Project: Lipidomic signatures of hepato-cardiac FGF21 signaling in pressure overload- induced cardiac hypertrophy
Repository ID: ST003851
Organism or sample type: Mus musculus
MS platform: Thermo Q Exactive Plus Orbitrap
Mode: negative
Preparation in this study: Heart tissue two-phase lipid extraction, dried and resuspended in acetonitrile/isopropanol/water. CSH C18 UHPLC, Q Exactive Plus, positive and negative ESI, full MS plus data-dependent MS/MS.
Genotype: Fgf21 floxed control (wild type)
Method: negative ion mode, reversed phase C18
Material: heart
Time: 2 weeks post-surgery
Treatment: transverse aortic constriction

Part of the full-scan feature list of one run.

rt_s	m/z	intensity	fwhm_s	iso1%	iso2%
855	399.027	7.8e4	137	-	-
855	513.019	6.8e4	32	-	-
855	467.014	6.7e4	75	-	-
856	207.138	8.9e4	67	-	-
856	224.995	8.3e4	113	-	-
856	182.986	8.1e4	21	-	-
856	205.009	8.1e4	64	-	-
856	253.010	7.5e4	17	-	-
857	873.680	3.1e5	4	64	-
857	846.660	1.8e5	5	83	-
857	924.678	1.2e5	4	-	-
857	349.014	9.5e4	28	-	-
857	385.011	9.4e4	54	-	-
857	531.027	7.4e4	24	-	-
858	201.940	1.9e5	103	-	-
858	718.637	1.5e5	4	54	-
858	180.988	1.3e5	82	-	-
858	654.606	1.2e5	3	-	-
859	876.651	2.3e5	4	46	-
859	1084.773	8.1e4	6	70	-
860	714.609	1.6e5	3	42	-
860	760.608	2.6e5	4	44	-
860	684.588	1.3e5	3	59	-
860	804.604	1.1e5	4	73	-
860	746.541	8.6e4	3	-	-
860	545.026	7.6e4	55	-	-
860	245.004	6.9e4	10	-	-
862	862.712	3.5e5	6	30	-
862	984.745	1.6e5	5	60	-
862	857.677	1.0e5	22	-	-
865	159.893	7.1e4	71	-	-
865	987.686	7.2e4	7	75	-
866	808.615	2.9e5	3	69	-
866	203.940	1.0e5	116	-	-
866	711.627	8.6e4	3	-	-
867	782.599	2.8e5	4	54	-
867	685.611	9.3e4	4	-	-
868	902.688	9.9e4	12	-	-
868	212.997	7.6e4	4	-	-
869	199.850	2.6e5	15	-	-
870	820.615	1.5e5	3	-	-
870	723.627	8.2e4	9	-	-
870	983.734	7.4e4	6	-	-
871	212.997	7.0e4	3	-	-
872	852.649	2.3e5	5	42	-
872	163.839	2.2e5	3	-	-
872	634.607	2.0e5	4	-	-
872	748.608	2.0e5	4	-	-
872	810.639	9.0e4	6	-	-
873	814.635	3.5e5	5	53	-
873	637.590	3.1e5	8	37	-
873	784.624	3.0e5	7	61	-
873	758.608	1.9e5	6	54	-
873	342.856	1.9e5	7	-	-
873	293.176	1.8e5	9	-	-
873	340.860	1.2e5	6	-	-
873	895.557	1.2e5	4	89	-
873	242.176	1.0e5	10	-	-
873	666.606	8.6e4	9	-	-
873	671.467	6.7e4	32	-	-
874	941.522	3.0e5	4	-	-
874	311.169	2.9e5	10	-	-
874	192.928	2.8e5	7	-	-
874	172.829	2.6e5	6	-	-
874	153.867	2.6e5	7	-	-
874	340.941	2.6e5	6	19	-
874	939.522	2.5e5	4	66	-
874	174.955	2.5e5	91	-	-
874	341.858	2.4e5	6	-	-
874	256.906	2.3e5	6	-	-
874	167.833	1.9e5	5	-	-
874	244.953	1.8e5	4	-	-
874	185.910	1.6e5	4	-	-
874	183.897	1.5e5	4	-	-
874	294.951	1.4e5	4	-	-
874	177.948	1.3e5	4	-	-
874	172.831	1.3e5	6	-	-
874	174.828	1.2e5	5	-	-
874	828.627	1.2e5	6	-	-
874	297.153	1.1e5	8	-	-
874	864.650	1.1e5	4	-	-
874	287.904	1.1e5	17	-	-
874	173.868	1.0e5	4	-	-
874	194.923	1.0e5	7	-	-
874	307.905	9.4e4	8	-	-
874	213.910	9.3e4	6	-	-
874	216.846	9.3e4	9	-	-
874	230.793	8.5e4	4	-	-
874	183.855	8.5e4	7	-	-
874	244.917	8.4e4	8	-	-
874	187.097	8.4e4	157	-	-
874	343.853	8.4e4	8	-	-
874	157.900	8.0e4	8	-	-
874	210.916	7.9e4	5	-	-
874	874.692	7.7e4	7	-	-
874	174.826	6.9e4	4	-	-
875	1035.765	3.4e5	5	64	27
875	277.875	3.4e5	11	26	42
875	217.900	2.9e5	5	-	-
875	301.956	2.7e5	7	24	-
875	216.880	2.6e5	8	-	-
875	228.796	1.7e5	4	-	-
875	155.864	1.7e5	7	-	-
875	221.829	1.6e5	12	-	-
875	197.851	1.6e5	8	-	-
875	222.884	1.5e5	9	-	-
875	581.527	1.5e5	8	28	-
875	220.832	1.4e5	11	-	-
875	195.854	1.3e5	8	-	-
875	194.853	1.1e5	7	-	-
875	209.822	1.0e5	8	-	-
875	260.899	9.8e4	5	-	-
875	199.864	8.4e4	9	-	-
875	928.703	7.8e4	3	-	-
875	379.269	6.8e4	6	-	-
875	276.924	6.7e4	25	-	-
877	171.884	2.3e5	11	-	-
877	219.875	1.9e5	17	-	-
877	402.881	1.1e5	21	-	-
877	198.904	1.0e5	25	-	-
877	218.875	8.4e4	8	-	-
877	226.909	7.2e4	29	-	-
877	708.643	7.2e4	9	-	-
877	173.881	6.7e4	14	-	-
877	786.640	1.1e5	9	-	-
878	283.782	9.2e4	19	-	-
878	314.866	7.1e4	25	-	-
879	401.881	3.5e5	21	-	-
879	198.941	1.8e5	116	-	-
881	247.892	6.6e4	10	-	-
881	202.939	1.8e5	115	-	-
881	212.997	7.7e4	10	-	-
882	763.605	1.7e5	3	62	-
882	1004.771	1.5e5	6	65	-
882	887.724	2.3e5	7	68	19
883	779.600	3.0e5	6	55	15
884	890.687	2.4e5	8	58	18
885	916.703	3.1e5	7	55	17
886	652.626	1.3e5	3	-	-
886	720.652	1.6e5	4	49	-
886	1467.935	9.7e4	7	110	64
887	1012.775	2.3e5	7	68	29
887	726.663	9.8e4	4	-	-
887	230.988	7.7e4	20	-	-
888	762.624	3.1e5	3	42	-
888	591.047	7.4e4	5	-	-
888	647.053	6.8e4	12	-	-
888	236.995	6.5e4	29	-	-
889	748.556	3.2e5	3	-	-
889	806.619	1.5e5	3	37	-
889	985.749	1.4e5	4	50	-
889	194.988	1.2e5	94	-	-
889	308.998	1.1e5	197	-	-
889	423.008	1.0e5	29	-	-
889	748.587	9.2e4	3	-	-
889	349.014	8.2e4	8	-	-
889	475.022	7.8e4	2	-	-
889	1112.699	7.5e4	4	-	-
889	207.004	7.0e4	15	-	-
889	399.010	6.8e4	4	-	-
890	648.633	2.2e5	3	42	-
890	648.624	1.5e5	4	-	-
890	1029.774	1.1e5	3	44	-
890	307.003	7.5e4	6	-	-
890	255.026	7.1e4	18	-	-
890	216.992	6.8e4	47	-	-
890	581.527	1.3e5	11	59	-
890	1038.789	1.1e5	11	77	-
890	1028.770	1.0e5	5	-	-
890	481.333	7.5e4	9	-	-
890	610.562	6.6e4	6	-	-
891	682.637	1.7e5	4	37	-
891	1367.902	7.0e4	6	95	-
891	473.283	1.6e5	10	32	-
892	609.558	1.2e5	9	-	-
892	234.820	6.9e4	15	-	-
893	742.641	7.4e4	3	-	-
893	720.652	2.0e5	3	52	-
894	817.652	7.2e4	3	67	-
895	1011.765	1.2e5	10	-	-
895	1037.781	8.6e4	6	-	-
896	222.884	2.3e5	5	-	-
896	1156.727	1.2e5	3	95	-
897	1393.918	1.2e5	6	100	44
898	1443.934	3.5e5	4	94	-
898	1467.931	1.2e5	4	96	-
898	759.480	8.5e4	5	98	-
899	722.472	2.0e5	4	99	-
900	734.472	1.3e5	4	76	-
903	723.498	8.1e4	30	-	-
905	1433.950	1.6e5	6	83	52
906	779.581	2.8e5	4	57	-
906	1032.801	1.2e5	6	65	-
906	892.742	7.8e4	3	70	-
906	201.858	7.2e4	6	-	-
907	772.487	1.7e5	6	91	-
907	473.283	1.2e5	12	-	-
907	696.652	1.1e5	4	-	-
908	879.459	9.8e4	9	-	-
908	673.482	7.0e4	43	-	-
908	200.858	2.2e5	6	-	-
908	258.901	6.6e4	6	-	-
909	1483.964	1.8e5	4	93	49
909	918.757	8.3e4	3	69	-
910	250.995	9.0e4	8	-	-
910	710.471	3.5e5	3	88	-
910	1040.806	1.3e5	4	75	-
910	1443.931	8.5e4	3	-	-
912	1476.422	1.8e5	6	112	-
912	1477.925	1.6e5	5	-	-
912	1013.780	9.3e4	6	-	-
913	1432.936	1.1e5	3	-	-
914	362.121	8.1e4	6	-	-
914	1476.925	2.1e5	6	-	-
914	152.994	1.4e5	5	-	-
914	1418.920	7.8e4	8	-	-
914	159.065	7.0e4	8	-	-
916	695.466	1.2e5	5	-	-
918	1181.338	1.1e5	2	-	-
919	1155.829	1.5e5	2	146	-
919	1168.837	9.7e4	3	118	-
920	1409.949	1.7e5	6	93	47
923	218.988	7.1e4	6	-	-
924	156.980	8.1e4	12	-	-
924	204.939	1.7e5	13	-	-
925	481.333	8.6e4	14	-	-
925	233.004	7.4e4	8	-	-
925	186.998	6.5e4	11	-	-
925	1461.981	3.3e5	6	92	43
925	201.858	1.1e5	6	-	-
925	259.001	1.0e5	8	-	-
925	218.988	1.0e5	5	-	-
925	297.153	9.6e4	10	-	-
925	405.017	7.5e4	10	-	-
926	159.974	2.3e5	12	-	-
926	473.283	1.5e5	21	-	-
926	258.901	1.3e5	7	-	-
926	250.995	8.8e4	10	-	-
926	212.910	8.1e4	6	-	-
926	234.820	7.7e4	6	-	-
926	206.942	6.8e4	11	-	-
927	373.011	8.9e4	11	-	-
927	207.138	7.4e4	10	-	-
927	337.030	7.0e4	9	-	-
927	581.527	1.2e5	17	-	-
927	226.994	8.2e4	9	-	-
927	200.939	7.5e4	10	-	-
927	487.020	7.0e4	14	-	-
928	220.887	3.4e5	5	-	-
928	222.884	2.1e5	6	-	-
929	723.498	7.0e4	10	-	-
929	711.479	1.8e5	5	92	-
929	1478.943	1.0e5	3	151	-
929	1175.348	9.2e4	3	98	-
930	1481.983	1.9e5	5	108	65
930	1478.438	1.2e5	4	128	-
930	152.994	7.3e4	17	-	-
931	1212.863	9.8e4	5	124	-
931	232.962	2.1e5	8	-	-
931	833.475	1.8e5	9	-	-
932	920.772	1.5e5	2	51	-
935	946.788	2.7e5	3	56	31
935	1481.011	1.1e5	7	-	-
935	846.757	1.0e5	4	85	-
936	749.495	1.9e5	5	69	-
937	1411.966	1.3e5	7	95	41
938	1201.364	9.5e4	5	-	-
938	1188.860	8.1e4	5	-	-
938	762.503	9.1e4	5	146	-
939	751.004	7.9e4	6	65	-
939	1198.880	2.6e5	7	-	-
939	1224.894	1.7e5	7	70	38
941	1199.883	1.9e5	8	47	-
941	862.685	1.3e5	4	61	-
943	222.884	2.6e5	9	-	-
944	186.103	3.1e5	23	-	-
945	1407.971	3.3e5	6	79	34
945	1433.986	1.7e5	7	90	43
945	258.901	1.4e5	10	-	-
945	201.858	1.1e5	10	-	-
945	469.030	8.7e4	16	-	-
945	1373.950	7.2e4	5	72	-
945	1242.905	9.0e4	7	91	34
947	712.487	1.6e5	4	62	-
947	1457.984	2.8e5	6	99	46
948	1189.871	6.7e4	5	185	-
951	1484.001	3.4e5	8	84	46
955	200.118	7.0e4	114	-	-
955	751.510	1.5e5	5	97	-
955	1164.863	1.5e5	3	88	-
955	712.488	1.1e5	3	-	-
955	1413.982	9.8e4	8	92	-
955	763.511	8.4e4	6	45	-
955	750.503	7.3e4	4	101	-
956	724.487	2.0e5	6	90	-
956	1439.997	1.9e5	9	103	-
956	737.495	1.0e5	6	73	-
956	1177.870	8.1e4	6	132	-
957	1100.828	2.2e5	9	67	31
957	948.804	1.7e5	4	68	-
957	723.982	1.3e5	6	-	-
959	723.480	1.3e5	6	-	-
959	732.504	1.0e5	6	95	-
959	974.820	2.2e5	4	59	24
959	1203.381	8.3e4	3	80	-
959	1442.004	7.8e4	9	-	-
960	1226.911	3.1e5	6	81	38
960	153.867	6.7e4	7	-	-
961	222.884	3.1e5	4	-	-
961	1492.028	7.4e4	6	82	-
961	1409.987	1.3e5	8	95	-
962	207.138	8.4e4	14	-	-
965	186.103	3.0e5	131	15	-
965	1436.002	2.3e5	9	79	43
965	341.004	9.6e4	12	-	-
967	1486.017	2.1e5	7	100	47
968	726.503	1.3e5	4	103	-
968	713.495	1.3e5	5	38	-
968	1192.389	6.8e4	3	91	-
968	740.013	2.0e5	4	51	-
971	988.835	8.9e4	4	85	-
974	1442.013	9.5e4	9	98	49
974	1415.997	7.7e4	8	88	-
975	752.518	1.6e5	5	78	-
975	174.860	1.4e5	11	-	-
975	1468.028	7.3e4	8	66	-
975	723.480	2.0e5	7	91	-
975	187.941	1.3e5	9	-	-
975	194.905	1.3e5	8	-	-
975	178.858	1.2e5	8	-	-
975	196.901	9.9e4	6	-	-
975	748.486	6.7e4	4	-	-
977	167.833	3.3e5	7	-	-
977	172.829	2.1e5	8	-	-
977	162.841	1.8e5	7	-	-
977	164.838	1.8e5	6	-	-
977	738.503	1.4e5	5	88	-
977	341.858	1.3e5	9	-	-
977	713.496	1.3e5	6	102	-
977	218.875	1.3e5	9	-	-
977	342.856	1.2e5	8	-	-
977	174.828	1.1e5	5	-	-
977	164.888	9.5e4	7	-	-
977	172.831	9.4e4	7	-	-
977	166.834	8.4e4	5	-	-
977	183.897	8.0e4	7	-	-
977	275.166	7.8e4	7	-	-
977	159.893	7.5e4	11	-	-
977	737.496	7.3e4	5	106	-
977	747.481	6.9e4	7	-	-
977	198.896	6.9e4	6	-	-
977	162.887	6.6e4	9	-	-
978	199.850	1.1e5	11	-	-
978	176.858	6.7e4	10	-	-
979	182.861	6.7e4	11	-	-
979	177.859	1.3e5	10	-	-
979	723.498	1.1e5	39	-	-
980	976.836	3.1e5	4	68	29
980	180.859	1.9e5	13	-	-
980	160.973	1.3e5	82	-	-
980	701.495	1.2e5	7	106	-
980	179.859	7.8e4	12	-	-
980	182.856	7.1e4	11	-	-
981	1438.018	1.0e5	7	98	52
982	1128.859	8.9e4	9	-	-
982	1002.851	1.3e5	4	74	-
983	902.821	7.3e4	2	-	-
985	1432.020	1.6e5	8	41	-
985	1458.034	1.2e5	10	35	-
986	273.017	7.0e4	105	-	-
987	1457.032	2.3e5	13	-	-
987	188.997	7.2e4	59	-	-
988	1483.047	1.7e5	10	46	-
990	876.804	7.4e4	3	-	-
991	990.851	1.4e5	4	65	-
991	902.819	9.6e4	4	67	-
991	423.008	7.1e4	166	-	-
993	340.941	3.2e5	10	15	-
993	353.005	6.6e4	71	-	-
994	355.020	1.1e5	106	-	-
995	162.892	1.2e5	10	-	-
995	158.889	9.5e4	7	-	-
995	747.480	8.7e4	5	95	-
995	740.518	7.5e4	5	106	-
995	201.076	7.1e4	30	-	-
995	156.894	6.9e4	13	-	-
996	164.838	2.6e5	6	-	-
996	201.940	2.6e5	13	-	-
996	293.176	2.3e5	55	20	-
996	242.176	2.3e5	6	-	-
996	197.962	2.1e5	4	-	-
996	173.868	2.1e5	4	-	-
996	723.479	1.8e5	6	131	-
996	206.942	1.6e5	20	-	-
996	175.865	1.4e5	4	-	-
996	261.914	1.4e5	7	-	-
996	340.860	1.3e5	6	-	-
996	164.837	1.3e5	5	-	-
996	173.044	1.1e5	5	-	-
996	256.906	1.1e5	32	-	-
